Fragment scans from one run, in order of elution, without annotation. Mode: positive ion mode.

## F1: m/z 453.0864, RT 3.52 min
175.0409 127
176.0432 23
187.0389 61
203.0711 999
204.0732 86
205.0768 25
245.0805 387
246.0867 68
273.0645 23
288.0590 38
288.0862 135
290.0922 27
450.1374 28
453.0853 44

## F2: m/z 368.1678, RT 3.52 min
107.0864 71
109.0650 56
133.0628 69
175.0414 149
178.0786 63
179.0360 63
195.0188 110
201.8174 82
211.1483 110
223.1403 71
229.0515 61
237.0424 134
241.0283 82
241.1335 71
243.1643 87
245.1161 67
259.0509 63
261.1161 87
266.0790 99
269.1293 76
276.1330 76
278.1461 58
281.0739 63
287.1366 67
295.1409 67
306.9344 61
307.0960 80
315.0785 210
317.1647 87
323.1311 82
325.1288 80
330.1082 106
359.1600 158
359.6671 108
360.1767 69
368.1699 999

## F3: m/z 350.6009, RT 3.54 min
143.0042 121
147.1183 112
148.0502 121
149.1303 117
157.0184 125
161.0148 186
169.1078 125
177.0097 182
189.0063 112
191.1093 164
201.0575 143
205.0643 199
221.0334 125
237.0306 186
237.0813 112
237.1077 190
243.1014 190
248.1460 151
251.0215 117
255.0259 147
265.0158 112
267.1097 147
272.0681 298
281.0571 164
287.0231 151
288.0789 112
292.0774 121
293.0930 182
293.1189 121
305.0880 130
306.0764 125
307.0967 143
308.1917 151
315.0812 999
324.0963 324
326.8447 121

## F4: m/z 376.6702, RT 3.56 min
144.0812 24
153.9661 19
172.0764 32
180.0967 21
191.0234 20
192.1013 18
198.1224 17
202.0929 48
213.0966 21
215.1083 21
216.1056 37
217.1108 33
218.0346 17
219.0700 17
219.1145 31
220.0918 21
230.1176 59
233.1156 28
243.0989 19
244.0966 19
244.1332 43
272.1322 97
273.1411 26
281.0744 22
295.0453 18
308.1060 23
326.1463 18
340.6613 35
348.1724 18
354.6588 295
355.1577 101
355.6611 26
363.1729 33
368.1751 25
374.1933 118
376.6715 999

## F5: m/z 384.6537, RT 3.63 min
96.0060 63
105.0332 80
120.0458 69
125.0535 82
139.0393 96
143.0653 69
179.0919 66
207.0079 77
207.0687 88
208.1461 82
214.1016 66
216.1072 115
219.0189 66
221.0788 77
239.1666 80
250.0914 82
255.0143 77
267.1328 88
270.0316 77
281.1044 80
285.0840 126
294.0621 69
295.1359 88
313.1122 77
319.0403 85
350.0696 91
353.0512 91
355.1036 69
361.6855 71
363.0922 82
363.1488 110
364.6740 71
367.0387 77
370.1900 71
372.9936 71
384.6563 999

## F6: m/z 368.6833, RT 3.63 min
99.0442 125
127.0378 322
129.0473 116
131.0834 116
145.0463 255
171.0453 134
178.0148 134
179.0500 170
190.0960 148
203.0788 179
207.0727 282
223.0969 134
235.0881 116
238.1339 143
245.0327 116
265.1459 130
267.0918 139
267.1347 121
275.0879 116
287.0893 161
287.1495 130
295.1010 166
324.7075 143
338.6615 148
339.2268 148
347.1703 246
351.1155 130
353.1515 143
356.6675 139
357.1646 121
358.1271 224
360.1750 161
361.6887 179
367.0962 157
367.1620 363
368.6888 999

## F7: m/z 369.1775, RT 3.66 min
85.0259 106
99.0381 109
120.0553 91
127.0359 95
147.0438 109
148.1820 123
154.0147 155
156.0959 144
157.0620 109
169.0708 91
173.0303 113
175.0400 162
188.1194 130
189.0475 113
207.0258 123
207.0640 387
210.0645 88
219.0118 106
249.0159 106
252.1265 109
257.1543 98
262.0552 95
264.0782 95
277.0946 106
307.1373 130
309.1280 109
327.0938 123
327.1637 137
331.1648 98
334.9596 102
335.1258 98
338.1782 123
352.1617 134
359.1654 218
367.1597 204
369.1780 999

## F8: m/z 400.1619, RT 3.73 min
98.9769 62
99.0772 122
130.0765 68
134.0606 999
135.0796 68
144.0623 74
152.0662 116
153.0767 86
166.0924 68
166.8788 59
167.0862 77
181.0929 104
187.1519 101
197.0908 65
201.1619 62
208.0263 65
213.1405 71
215.0877 92
217.0832 74
224.1419 62
225.1625 74
235.1479 95
261.1785 71
263.1848 59
267.0055 62
269.0847 59
290.1502 139
296.1081 104
320.1466 83
321.3751 83
335.1316 89
350.7247 83
381.2109 163
382.2215 62
383.1488 74
400.1629 614

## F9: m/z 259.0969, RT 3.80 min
128.0667 26
154.0676 55
156.0768 37
169.0128 25
172.0730 31
174.0559 217
177.0451 34
183.0677 312
184.0769 399
185.0510 29
185.0761 41
187.0679 35
189.0586 118
189.0837 61
193.0922 28
196.0771 59
197.0846 57
201.0547 47
202.0648 54
202.0902 43
203.0311 31
205.0478 69
210.0889 107
211.1027 59
212.0089 32
213.0498 38
217.0515 46
218.0510 30
226.1231 999
227.0731 61
227.1250 141
228.1296 32
229.0505 221
243.0542 45
252.9491 53
259.0966 975

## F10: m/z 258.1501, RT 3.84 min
150.0658 43
158.0680 54
174.0534 111
183.0663 213
184.0764 433
187.0639 212
188.0678 60
189.0507 86
192.0646 102
198.0547 86
202.0309 47
202.0539 58
202.0880 58
205.0462 154
210.0908 56
211.0986 75
214.0471 92
215.0592 762
216.0639 170
217.0494 76
225.0853 86
226.1232 752
227.0687 79
227.1300 110
228.0702 55
229.0496 256
229.0767 66
230.0585 91
230.0823 50
239.0480 50
242.0764 46
243.0526 221
243.0943 54
252.9520 159
256.1119 48
258.1491 999

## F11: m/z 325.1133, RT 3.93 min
89.0220 184
98.1040 184
113.9646 154
119.0505 184
145.0519 238
163.0417 215
175.0362 553
176.0385 169
180.9502 154
191.0154 269
196.9969 154
198.0910 184
207.0451 330
207.0672 999
223.0877 192
239.0772 369
244.9977 184
248.0897 154
253.0875 246
260.0778 177
265.0829 453
271.0965 530
281.9085 177
283.0934 622
296.1307 292
297.0998 192
299.1158 938
304.0997 184
308.1459 207
313.0866 161
314.0711 177
317.1202 192
318.1083 269
321.0664 154
323.1105 200
323.1799 207

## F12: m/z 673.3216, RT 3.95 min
119.0848 171
145.1047 116
155.0839 96
169.0982 118
193.1199 120
197.1355 149
207.0692 192
208.1294 164
209.1334 256
210.1423 111
223.1467 264
233.1343 114
233.1553 100
235.1464 125
243.0996 118
252.1890 203
269.1311 105
283.1663 175
296.1109 98
299.2068 118
323.2156 116
325.2174 752
326.2206 280
350.1528 98
393.2458 234
429.2801 153
447.2894 219
465.3045 746
466.3082 284
533.2436 999
534.2388 216
535.2438 131
569.3203 138
601.2609 127
655.3016 105
673.3266 107

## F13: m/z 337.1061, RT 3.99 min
102.9667 57
123.1175 45
137.1342 74
161.0238 43
170.9622 60
203.1077 48
205.0586 62
215.0204 38
223.0381 43
224.1128 62
235.0504 57
238.0722 67
242.9303 45
248.0215 91
270.7642 38
271.8581 48
272.2178 33
273.1095 57
279.1328 76
280.0947 43
280.1907 36
280.3421 45
285.0973 43
291.1117 36
294.9172 86
297.0718 88
300.1599 38
302.1076 62
306.1036 79
321.3932 33
322.1193 57
335.1669 33
335.2318 38
335.2998 45
337.1046 999

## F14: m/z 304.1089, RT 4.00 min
81.0336 22
130.0656 331
131.0690 76
144.0421 7
147.0529 18
158.0609 15
159.0678 8
181.0929 18
185.0755 7
186.1045 7
187.0372 7
196.1140 20
199.0349 9
213.0577 10
214.1228 13
219.0929 7
224.1092 17
229.0501 7
247.0883 82
248.0900 13
259.0744 15
259.0993 18
262.0981 16
265.0452 10
266.1565 11
267.1568 7
268.0890 12
273.0960 10
281.0852 11
282.0747 7
284.7036 12
286.1085 19
289.1115 8
304.1079 999

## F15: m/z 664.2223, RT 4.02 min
129.0276 23
145.0559 21
147.0449 27
161.0955 31
171.1006 21
184.0837 23
207.0620 102
209.0844 46
210.0827 22
219.1490 29
280.0968 29
282.0749 34
284.0522 22
308.0898 36
310.0695 208
324.0838 24
325.0928 128
340.1196 999
341.1216 213
342.1166 25
349.0926 25
368.6674 24
384.1290 23
391.6542 24
409.1539 29
417.1616 22
482.1441 23
502.1734 257
503.1811 62
504.1682 25
577.1875 22
591.5920 22
615.6468 26
646.1345 23
662.5323 22
664.2240 698

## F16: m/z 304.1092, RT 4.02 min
104.0480 89
130.0646 630
131.0691 207
135.1153 83
147.0559 130
171.0461 83
173.0114 70
177.0106 115
180.0874 80
181.0934 76
182.1011 108
196.1117 191
197.1070 76
203.1765 80
214.1134 118
221.0448 471
223.0828 108
223.1396 83
224.1146 127
239.1550 89
246.0342 95
247.0947 89
248.0904 121
259.0637 137
259.0984 290
261.1122 223
266.1558 270
267.0316 92
272.0592 99
273.0595 86
275.0829 70
284.1725 121
285.1746 92
302.1120 76
302.1759 115
304.1090 999

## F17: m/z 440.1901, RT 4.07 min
85.0274 61
145.0494 136
147.0446 59
149.0959 45
158.9965 46
160.1265 46
165.0585 38
167.0855 34
171.0042 35
224.1160 45
229.1214 35
231.0966 63
260.0881 44
275.0834 34
292.0487 53
298.0865 34
311.1511 34
328.1161 35
337.6690 65
350.0280 40
359.1617 75
359.6631 38
362.2249 38
363.1664 65
364.2025 40
368.1060 40
370.8779 40
378.9629 42
381.1463 41
389.0790 45
394.3687 35
405.1770 37
423.1363 35
424.6627 38
425.2675 35
440.1880 999

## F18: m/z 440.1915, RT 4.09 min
105.0351 119
121.0995 127
122.0694 115
124.0381 103
135.1213 119
146.0743 107
150.0364 103
175.0355 115
194.1095 107
195.0622 111
206.9158 107
219.0206 171
233.0726 115
242.0787 119
247.1349 107
249.0298 111
271.1252 159
276.1236 123
278.8179 107
284.1099 111
301.1215 103
313.0560 103
315.1369 143
333.2072 107
335.2001 111
350.8751 131
359.1677 127
364.1077 103
365.7451 103
383.1380 167
386.1451 183
407.8272 143
416.0439 107
419.3080 115
438.1213 103
440.1898 999

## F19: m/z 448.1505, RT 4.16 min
98.9799 80
109.0643 106
170.0719 77
170.9990 111
177.0086 171
189.0110 133
190.0230 142
201.0167 93
207.0172 86
209.0914 111
211.0002 84
219.0150 233
227.1439 89
236.1124 93
237.0276 168
246.0982 126
261.0276 184
279.0411 620
280.0336 95
283.0966 89
285.1135 111
297.1044 228
306.1136 106
315.1123 115
333.0993 77
335.1326 80
339.0916 89
367.1230 86
378.1393 106
387.1225 140
396.1459 999
397.1525 142
417.1594 106
426.1546 228
426.6579 359
431.1718 109

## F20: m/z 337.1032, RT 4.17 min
95.0834 50
121.0639 34
130.0510 44
140.9921 44
156.0531 53
161.0843 60
161.1337 53
163.1131 37
173.1292 34
220.0369 62
221.0288 36
221.1146 52
235.1125 32
242.0554 48
246.1311 44
250.0854 48
263.0934 34
267.1250 50
278.1234 39
279.2131 46
290.0258 94
291.0461 48
292.1182 59
292.1501 128
294.9180 46
296.0517 32
297.0770 30
298.0968 55
305.1142 36
308.0549 50
312.1261 39
312.9204 103
319.0799 44
320.1429 28
332.9246 39
337.1049 999

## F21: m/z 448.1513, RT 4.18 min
97.0310 117
98.9746 196
105.0339 128
117.0689 124
127.0440 121
130.9980 121
145.0518 128
189.0078 121
191.0230 136
193.0796 113
214.0983 128
219.0206 577
245.1430 121
253.1514 113
273.0613 509
274.0946 117
276.3471 124
279.0359 147
283.0319 128
288.0897 279
306.1199 158
320.1223 230
324.1179 328
325.1283 132
329.0232 222
332.1684 117
333.1365 117
343.6764 121
362.0561 181
373.1321 140
380.0696 124
387.1362 241
396.1462 999
413.0272 151
417.1574 226
426.1620 648

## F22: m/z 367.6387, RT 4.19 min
98.0685 92
146.0705 103
147.0248 92
173.0975 239
177.0082 195
195.0199 171
225.1244 123
249.0639 100
252.1411 103
263.0713 195
267.0703 135
277.1079 103
281.1069 135
282.1268 100
290.1113 115
297.1133 103
297.1831 100
303.1349 139
303.1563 131
306.8141 139
307.1228 999
308.1281 135
309.1841 103
316.1272 840
317.1248 103
325.1317 724
325.2100 175
326.2128 92
334.1339 378
336.6520 100
337.1194 96
338.1124 123
356.1357 111
357.1226 107
362.7505 107
366.1383 231

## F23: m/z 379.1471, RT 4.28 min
98.9748 154
110.9782 36
116.9872 103
119.0863 30
133.1015 41
146.9989 32
158.9954 328
159.1161 34
161.0608 76
175.0743 34
177.0079 397
181.0992 34
192.0929 40
195.0183 91
207.0161 37
219.0240 31
222.1118 40
272.1187 33
279.0900 36
285.1277 86
290.1294 34
299.1084 48
303.1326 57
307.1233 357
316.1263 495
317.1260 70
325.0996 46
325.1319 332
325.2197 44
327.1623 37
338.1202 83
347.1248 999
348.1259 47
351.2313 55
356.1330 50
377.2117 37

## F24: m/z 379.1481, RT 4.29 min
98.9763 112
116.9860 71
134.9966 50
142.0799 43
158.9975 400
159.1152 52
171.0793 48
175.1128 52
177.0074 342
181.0984 48
185.0984 54
187.1506 48
193.0969 43
195.0187 190
197.0959 48
199.1124 45
219.0228 68
256.1035 78
263.1360 46
277.1110 43
281.1161 102
285.1224 47
290.1196 47
294.1295 91
299.1149 98
307.1199 500
316.1255 561
317.1237 139
325.1335 458
325.2166 61
329.1182 67
338.1260 172
340.1244 43
347.1277 999
351.2357 55
367.2238 45

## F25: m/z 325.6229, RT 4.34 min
97.0337 254
121.1034 254
146.1834 254
162.0480 270
167.0685 285
171.0670 262
177.0227 246
180.0959 349
190.0238 357
197.0742 262
201.0262 270
219.0951 254
228.0748 278
229.0844 436
238.0831 333
239.0930 278
240.0805 389
242.0807 428
248.0642 341
248.0837 293
250.0949 357
251.0929 389
253.1060 325
268.0632 428
273.0888 460
274.1152 428
282.0971 777
284.0917 333
285.1078 317
291.1013 999
297.1194 309
303.1035 254
313.1142 262
314.1128 373
314.3524 254
324.0921 658

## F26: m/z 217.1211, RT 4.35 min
119.0866 90
132.9600 87
138.1287 80
144.8978 40
157.0868 116
161.0589 90
168.0884 127
170.0475 156
173.0418 141
175.0036 134
183.0698 83
189.0593 76
193.0487 134
194.0610 87
197.0595 62
202.0229 87
202.0458 127
207.0216 94
209.9430 116
217.1197 999

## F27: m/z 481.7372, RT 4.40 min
79.0155 17
97.0298 12
173.1445 16
213.0848 13
218.1203 14
226.1091 12
229.0842 17
242.1191 12
243.1049 17
251.0693 14
272.0561 13
289.0644 12
290.1233 21
303.0967 16
305.1208 15
328.6775 14
335.1021 14
346.1410 22
359.1693 14
396.2018 15
409.7106 20
415.7050 13
418.1931 30
424.7073 13
429.1699 12
459.7452 16
463.7287 16
465.7368 14
466.7353 65
467.2266 23
467.7422 44
472.7372 103
473.2337 110
473.7352 32
474.7424 16
481.7380 999

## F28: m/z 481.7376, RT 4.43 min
121.0635 58
144.0834 43
147.0056 46
167.0727 73
189.1254 40
194.0685 51
205.0764 41
212.1091 43
231.0445 39
281.1414 46
285.1058 57
295.1472 46
296.1147 46
304.1595 40
311.1425 39
317.0567 44
329.1507 51
331.8874 48
349.1620 39
361.1855 40
367.1604 40
368.1825 40
397.1961 44
401.6965 39
411.1938 87
412.7017 41
418.2019 48
420.1679 43
425.2242 39
459.7202 40
460.1771 43
467.2239 48
467.7480 139
468.2558 48
472.7263 58
481.7423 999

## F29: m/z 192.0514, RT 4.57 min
131.0494 92
135.0860 66
141.0392 118
143.0868 88
147.0385 107
148.1127 77
150.0145 96
151.0270 74
151.0580 111
155.0625 155
160.0342 188
161.0608 70
163.0398 52
163.0869 85
168.9407 129
169.0347 999
171.0363 170
171.0802 88
175.0020 114
178.0419 921
179.0517 125
181.0485 184
182.9465 59
184.0581 88
187.0467 616
187.8286 41
190.0521 173

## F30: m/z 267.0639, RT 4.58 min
81.0674 56
97.1003 41
109.1026 36
125.0975 50
133.1004 52
135.1216 36
136.0392 59
151.1090 30
153.0492 43
161.0646 33
167.0864 24
172.0779 35
175.0421 41
180.0784 27
181.0083 26
196.1109 18
205.0858 38
205.1943 36
212.1107 36
219.0786 27
219.0959 32
220.1127 30
233.1847 32
235.0645 44
236.0687 43
249.0089 30
251.1979 62
267.0656 999

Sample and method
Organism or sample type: Citrus sinensis
Acquired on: maXis 4G
Preparation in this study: Ethanol extraction of leaf, budwood and root tissue; LC-MS/MS on a Bruker maXis 4G qTOF; ethanol blanks run on plates.
Study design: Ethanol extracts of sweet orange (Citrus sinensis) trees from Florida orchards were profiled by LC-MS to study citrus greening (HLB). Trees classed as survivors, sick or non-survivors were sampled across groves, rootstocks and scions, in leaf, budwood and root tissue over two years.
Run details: genotype: rootstock Swingle; disease rating: 3; strain: Hamlin scion; extract: ethanol; material: Roots; setting: orchard grove
Title: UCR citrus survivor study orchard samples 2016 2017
